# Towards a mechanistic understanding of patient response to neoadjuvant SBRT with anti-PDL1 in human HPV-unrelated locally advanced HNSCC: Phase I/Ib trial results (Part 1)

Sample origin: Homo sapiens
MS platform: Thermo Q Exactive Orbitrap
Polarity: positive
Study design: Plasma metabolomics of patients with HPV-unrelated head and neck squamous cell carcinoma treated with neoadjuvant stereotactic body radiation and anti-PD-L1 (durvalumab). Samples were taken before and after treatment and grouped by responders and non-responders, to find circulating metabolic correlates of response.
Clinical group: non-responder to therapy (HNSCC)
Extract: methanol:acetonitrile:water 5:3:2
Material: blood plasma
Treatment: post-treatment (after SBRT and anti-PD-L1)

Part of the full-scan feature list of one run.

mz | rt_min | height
142.034 | 0.58 | 1.1e5
136.008 | 0.58 | 9.9e4
396.885 | 0.58 | 2.5e5
464.873 | 0.58 | 2.4e5
106.024 | 0.58 | 2.3e5
264.961 | 0.58 | 2.3e5
458.856 | 0.58 | 2.2e5
346.908 | 0.58 | 2.2e5
328.898 | 0.58 | 2.1e5
67.511 | 0.58 | 2.0e5
213.018 | 0.58 | 2.0e5
180.044 | 0.58 | 2.0e5
326.931 | 0.58 | 1.7e5
80.989 | 0.58 | 1.6e5
86.026 | 0.58 | 1.6e5
437.912 | 0.58 | 1.5e5
90.020 | 0.58 | 1.4e5
231.065 | 0.58 | 1.4e5
163.003 | 0.58 | 1.3e5
126.983 | 0.58 | 1.3e5
74.976 | 0.58 | 1.2e5
148.976 | 0.58 | 1.2e5
104.532 | 0.59 | 2.3e5
124.544 | 0.59 | 2.1e5
84.011 | 0.59 | 2.1e5
79.517 | 0.59 | 2.1e5
80.017 | 0.59 | 1.9e5
134.013 | 0.59 | 1.6e5
113.529 | 0.59 | 1.6e5
606.864 | 0.59 | 2.5e5
113.036 | 0.59 | 2.5e5
292.914 | 0.59 | 2.4e5
261.961 | 0.59 | 2.3e5
411.094 | 0.59 | 2.3e5
306.894 | 0.59 | 2.2e5
309.131 | 0.59 | 2.1e5
388.857 | 0.59 | 2.0e5
427.067 | 0.59 | 1.9e5
674.851 | 0.59 | 1.8e5
112.038 | 0.59 | 1.2e5
101.004 | 0.59 | 1.0e5
524.832 | 0.60 | 2.2e5
741.834 | 0.60 | 2.1e5
715.828 | 0.60 | 2.1e5
673.848 | 0.60 | 2.0e5
680.868 | 0.60 | 1.9e5
592.819 | 0.60 | 1.9e5
783.815 | 0.60 | 1.8e5
796.781 | 0.60 | 1.8e5
681.834 | 0.60 | 1.8e5
775.828 | 0.60 | 1.7e5
353.049 | 0.60 | 1.5e5
560.131 | 0.60 | 1.4e5
486.113 | 0.60 | 9.2e4
175.144 | 0.60 | 1.8e5
245.048 | 0.60 | 1.5e5
516.998 | 0.60 | 1.2e5
846.824 | 0.61 | 2.6e5
888.805 | 0.61 | 2.4e5
193.035 | 0.61 | 2.2e5
668.869 | 0.61 | 2.0e5
880.817 | 0.61 | 2.0e5
336.015 | 0.61 | 1.6e5
406.952 | 0.61 | 1.3e5
736.856 | 0.61 | 1.3e5
329.010 | 0.61 | 1.2e5
651.122 | 0.61 | 1.2e5
711.352 | 0.61 | 1.0e5
642.863 | 0.61 | 2.6e5
954.747 | 0.61 | 2.5e5
192.910 | 0.61 | 2.4e5
342.861 | 0.61 | 2.4e5
337.075 | 0.61 | 2.4e5
328.884 | 0.61 | 2.4e5
301.141 | 0.61 | 2.4e5
485.112 | 0.61 | 2.3e5
216.015 | 0.61 | 2.1e5
474.940 | 0.61 | 2.0e5
183.110 | 0.61 | 1.9e5
633.149 | 0.61 | 1.9e5
742.798 | 0.61 | 1.8e5
616.856 | 0.61 | 1.8e5
608.869 | 0.61 | 1.8e5
912.767 | 0.61 | 1.6e5
650.124 | 0.61 | 1.5e5
964.780 | 0.61 | 1.4e5
86.909 | 0.61 | 1.4e5
157.080 | 0.61 | 1.4e5
197.101 | 0.61 | 1.3e5
542.927 | 0.61 | 1.2e5
878.771 | 0.61 | 1.2e5
490.914 | 0.61 | 1.1e5
776.793 | 0.62 | 2.6e5
624.845 | 0.62 | 2.3e5
844.780 | 0.62 | 2.0e5
459.940 | 0.62 | 1.6e5
79.990 | 0.62 | 1.6e5
189.052 | 0.62 | 1.4e5
257.079 | 0.62 | 1.1e5
166.951 | 0.62 | 1.1e5
422.926 | 0.62 | 7.6e4
305.960 | 0.63 | 2.5e5
275.001 | 0.63 | 2.4e5
708.806 | 0.63 | 2.4e5
405.968 | 0.63 | 2.0e5
296.066 | 0.63 | 1.7e5
300.004 | 0.63 | 2.6e5
222.988 | 0.63 | 1.9e5
250.868 | 0.63 | 1.8e5
237.973 | 0.63 | 1.8e5
148.935 | 0.64 | 2.7e5
207.998 | 0.64 | 2.6e5
308.954 | 0.64 | 2.3e5
114.893 | 0.64 | 2.3e5
192.999 | 0.64 | 2.1e5
264.973 | 0.64 | 2.0e5
214.058 | 0.64 | 2.0e5
116.993 | 0.64 | 2.0e5
139.531 | 0.64 | 1.7e5
229.980 | 0.64 | 1.7e5
180.987 | 0.64 | 1.6e5
284.995 | 0.64 | 9.7e4
263.007 | 0.64 | 2.5e5
214.836 | 0.64 | 2.5e5
254.823 | 0.64 | 1.8e5
376.928 | 0.64 | 1.4e5
154.880 | 0.64 | 1.2e5
103.039 | 0.64 | 1.2e5
141.066 | 0.65 | 2.7e5
98.513 | 0.65 | 1.0e5
178.086 | 0.65 | 2.7e5
828.256 | 0.65 | 2.6e5
173.092 | 0.65 | 2.6e5
124.076 | 0.65 | 2.5e5
121.040 | 0.65 | 2.4e5
288.929 | 0.65 | 2.4e5
113.035 | 0.65 | 2.3e5
122.097 | 0.65 | 2.1e5
170.033 | 0.65 | 2.1e5
80.050 | 0.65 | 2.1e5
144.992 | 0.65 | 1.8e5
174.112 | 0.65 | 1.6e5
143.082 | 0.65 | 1.6e5
319.004 | 0.65 | 1.4e5
237.034 | 0.65 | 1.2e5
320.034 | 0.65 | 8.7e4
250.973 | 0.66 | 2.7e5
370.052 | 0.66 | 2.4e5
290.159 | 0.66 | 2.2e5
177.102 | 0.66 | 2.0e5
157.097 | 0.66 | 1.7e5
69.071 | 0.66 | 1.5e5
200.128 | 0.66 | 1.5e5
154.047 | 0.66 | 1.4e5
210.050 | 0.66 | 2.5e5
174.014 | 0.66 | 2.4e5
227.079 | 0.66 | 2.1e5
209.092 | 0.66 | 2.1e5
178.134 | 0.66 | 1.7e5
171.062 | 0.66 | 1.6e5
249.061 | 0.66 | 1.5e5
149.060 | 0.66 | 1.4e5
211.019 | 0.66 | 8.7e4
100.113 | 0.66 | 8.1e4
260.106 | 0.66 | 7.1e4
140.903 | 0.67 | 2.6e5
114.055 | 0.67 | 2.6e5
156.027 | 0.67 | 2.4e5
154.990 | 0.67 | 2.3e5
97.534 | 0.67 | 2.1e5
255.038 | 0.67 | 2.0e5
199.991 | 0.67 | 2.0e5
182.985 | 0.67 | 1.9e5
256.820 | 0.67 | 1.9e5
181.008 | 0.67 | 1.6e5
277.020 | 0.67 | 1.5e5
234.024 | 0.67 | 1.3e5
279.056 | 0.67 | 1.3e5
200.859 | 0.67 | 9.3e4
656.225 | 0.67 | 8.9e4
145.032 | 0.67 | 8.7e4
246.090 | 0.67 | 8.4e4
243.027 | 0.67 | 7.6e4
171.076 | 0.67 | 2.6e5
263.013 | 0.67 | 2.4e5
268.104 | 0.67 | 2.2e5
110.020 | 0.67 | 2.1e5
129.055 | 0.67 | 1.8e5
630.192 | 0.67 | 1.6e5
181.026 | 0.67 | 1.3e5
196.878 | 0.67 | 1.3e5
224.885 | 0.67 | 1.2e5
310.999 | 0.67 | 1.2e5
702.213 | 0.67 | 1.2e5
380.970 | 0.67 | 1.1e5
258.865 | 0.67 | 1.1e5
227.064 | 0.67 | 9.6e4
260.862 | 0.67 | 8.2e4
199.068 | 0.67 | 7.9e4
240.180 | 0.67 | 7.5e4
227.200 | 0.67 | 7.4e4
280.847 | 0.67 | 7.1e4
182.902 | 0.67 | 7.1e4
184.073 | 0.67 | 5.8e4
258.110 | 0.68 | 2.6e5
124.938 | 0.68 | 2.3e5
180.087 | 0.68 | 1.7e5
200.907 | 0.68 | 1.3e5
359.022 | 0.68 | 1.2e5
134.039 | 0.68 | 1.1e5
320.865 | 0.68 | 1.1e5
174.149 | 0.68 | 8.9e4
332.095 | 0.68 | 8.0e4
610.183 | 0.68 | 6.3e4
326.950 | 0.68 | 5.9e4
183.975 | 0.69 | 2.1e5
445.120 | 0.69 | 2.0e5
582.207 | 0.69 | 1.6e5
156.984 | 0.69 | 1.4e5
163.060 | 0.69 | 1.4e5
284.888 | 0.69 | 1.3e5
174.896 | 0.69 | 1.2e5
84.058 | 0.69 | 1.1e5
140.071 | 0.69 | 9.8e4
300.863 | 0.69 | 7.9e4
244.896 | 0.69 | 7.4e4
75.101 | 0.69 | 5.9e4
203.007 | 0.69 | 5.5e4
382.865 | 0.69 | 1.8e5
338.902 | 0.69 | 9.6e4
360.883 | 0.69 | 8.9e4
398.840 | 0.69 | 8.9e4
256.899 | 0.69 | 8.3e4
198.010 | 0.69 | 7.4e4
160.920 | 0.69 | 7.3e4
262.140 | 0.69 | 5.7e4
209.983 | 0.69 | 4.1e4
297.916 | 0.69 | 3.9e4
218.984 | 0.70 | 2.5e5
261.037 | 0.70 | 1.2e5
212.043 | 0.70 | 1.0e5
275.934 | 0.70 | 6.8e4
158.154 | 0.70 | 6.7e4
657.226 | 0.70 | 4.7e4
508.188 | 0.70 | 1.0e5
195.968 | 0.70 | 6.9e4
218.943 | 0.70 | 6.8e4
153.022 | 0.70 | 6.0e4
584.205 | 0.70 | 3.8e4
316.961 | 0.70 | 3.7e4
205.082 | 0.71 | 2.7e5
165.031 | 0.71 | 1.9e5
283.263 | 0.71 | 1.1e5
255.232 | 0.71 | 1.1e5
519.139 | 0.71 | 9.1e4
125.082 | 0.71 | 8.9e4
434.169 | 0.71 | 8.3e4
116.995 | 0.71 | 8.0e4
177.958 | 0.71 | 7.3e4
537.149 | 0.71 | 7.1e4
196.961 | 0.71 | 6.7e4
385.980 | 0.71 | 6.5e4
199.169 | 0.71 | 5.3e4
359.957 | 0.71 | 5.0e4
447.117 | 0.71 | 4.8e4
667.176 | 0.71 | 4.1e4
172.169 | 0.71 | 4.1e4
374.098 | 0.71 | 3.7e4
112.062 | 0.71 | 3.1e4
201.984 | 0.71 | 2.4e5
84.056 | 0.71 | 2.0e5
162.076 | 0.71 | 1.9e5
263.123 | 0.71 | 1.4e5
100.989 | 0.71 | 1.3e5
116.011 | 0.71 | 1.3e5
187.071 | 0.71 | 1.2e5
323.980 | 0.71 | 1.1e5
127.075 | 0.71 | 8.0e4
160.060 | 0.71 | 7.4e4
75.045 | 0.71 | 6.3e4
373.160 | 0.71 | 5.2e4
317.056 | 0.71 | 4.5e4
120.012 | 0.71 | 4.1e4
109.065 | 0.72 | 2.7e4
89.072 | 0.73 | 3.2e4
109.076 | 0.73 | 2.9e4
212.092 | 0.73 | 2.8e4
150.038 | 0.73 | 4.4e4
357.066 | 0.73 | 3.3e4
406.138 | 0.73 | 2.8e4
144.982 | 0.74 | 3.4e4
145.041 | 0.74 | 2.7e4
294.101 | 0.74 | 5.1e4
539.146 | 0.74 | 2.2e4
613.163 | 0.75 | 2.4e4
133.101 | 0.76 | 2.7e4
284.266 | 0.76 | 2.4e4
125.043 | 0.76 | 2.0e4
224.067 | 0.76 | 5.5e4
269.211 | 0.76 | 5.4e4
521.117 | 0.76 | 2.4e4
466.127 | 0.76 | 1.9e4
117.103 | 0.77 | 8.4e4
211.133 | 0.77 | 2.2e4
159.084 | 0.78 | 8.4e4
215.066 | 0.78 | 6.1e4
241.216 | 0.78 | 5.6e4
137.096 | 0.78 | 3.8e4
209.153 | 0.78 | 3.4e4
419.177 | 0.78 | 3.1e4
170.958 | 0.78 | 2.9e4
237.221 | 0.78 | 2.7e4
197.117 | 0.78 | 2.5e4
447.099 | 0.78 | 2.3e4
179.143 | 0.78 | 2.3e4
145.041 | 0.78 | 2.2e4
338.050 | 0.78 | 8.0e4
713.066 | 0.78 | 7.6e4
316.083 | 0.78 | 4.0e4
343.005 | 0.78 | 3.5e4
203.081 | 0.78 | 3.1e4
193.122 | 0.78 | 2.9e4
163.112 | 0.78 | 2.9e4
668.176 | 0.78 | 2.6e4
331.284 | 0.78 | 2.5e4
129.091 | 0.78 | 2.5e4
336.053 | 0.79 | 4.9e4
149.027 | 0.79 | 3.5e4
107.086 | 0.79 | 2.5e4
429.089 | 0.79 | 2.4e4
711.069 | 0.81 | 7.2e4
340.047 | 0.81 | 6.5e4
715.063 | 0.81 | 5.6e4
133.968 | 0.81 | 4.5e4
192.032 | 0.81 | 4.5e4
709.072 | 0.81 | 3.7e4
135.117 | 0.81 | 3.0e4
181.999 | 0.81 | 2.9e4
253.216 | 0.81 | 2.7e4
113.096 | 0.81 | 2.6e4
345.002 | 0.81 | 2.5e4
177.043 | 0.81 | 4.3e4
179.040 | 0.81 | 3.9e4
183.996 | 0.81 | 2.8e4
176.055 | 0.82 | 3.4e4
152.032 | 0.82 | 3.2e4
389.973 | 0.82 | 2.1e4
231.084 | 0.83 | 6.9e4
226.128 | 0.83 | 4.3e4
168.961 | 0.83 | 4.2e4
231.061 | 0.83 | 3.3e4
174.995 | 0.83 | 3.1e4
177.958 | 0.83 | 2.7e4
119.082 | 0.83 | 2.7e4
349.054 | 0.83 | 6.2e4
202.029 | 0.83 | 5.6e4
176.030 | 0.83 | 5.2e4
147.044 | 0.83 | 4.8e4
119.049 | 0.83 | 4.4e4
192.069 | 0.83 | 4.2e4
185.092 | 0.83 | 3.2e4
137.079 | 0.83 | 3.1e4
337.996 | 0.83 | 2.7e4
233.982 | 0.83 | 2.6e4
172.956 | 0.84 | 9.7e4
205.029 | 0.84 | 8.8e4
174.034 | 0.84 | 6.9e4
443.986 | 0.84 | 5.6e4
189.959 | 0.84 | 4.3e4
69.071 | 0.84 | 3.8e4
220.954 | 0.84 | 3.1e4
99.092 | 0.84 | 2.9e4
159.102 | 0.84 | 2.7e4
200.092 | 0.84 | 2.6e4
317.056 | 0.84 | 2.6e4
288.004 | 0.84 | 2.2e4
121.065 | 0.84 | 2.2e4
281.922 | 0.85 | 3.8e4
149.940 | 0.85 | 3.0e4
115.029 | 0.85 | 2.9e4
179.091 | 0.85 | 2.5e4
129.018 | 0.86 | 2.4e5
147.029 | 0.86 | 2.0e5
175.024 | 0.86 | 1.7e5
236.998 | 0.86 | 1.6e5
242.982 | 0.86 | 1.5e5
139.003 | 0.86 | 9.1e4
230.990 | 0.86 | 8.7e4
214.003 | 0.86 | 6.3e4
157.013 | 0.86 | 4.9e4
111.008 | 0.86 | 4.5e4
335.977 | 0.86 | 3.5e4
159.065 | 0.86 | 3.3e4
539.146 | 0.86 | 3.3e4
133.050 | 0.86 | 3.3e4
174.953 | 0.86 | 2.9e4
174.128 | 0.86 | 2.6e4
201.148 | 0.86 | 2.6e4
162.058 | 0.88 | 9.3e4
134.106 | 0.88 | 2.8e4
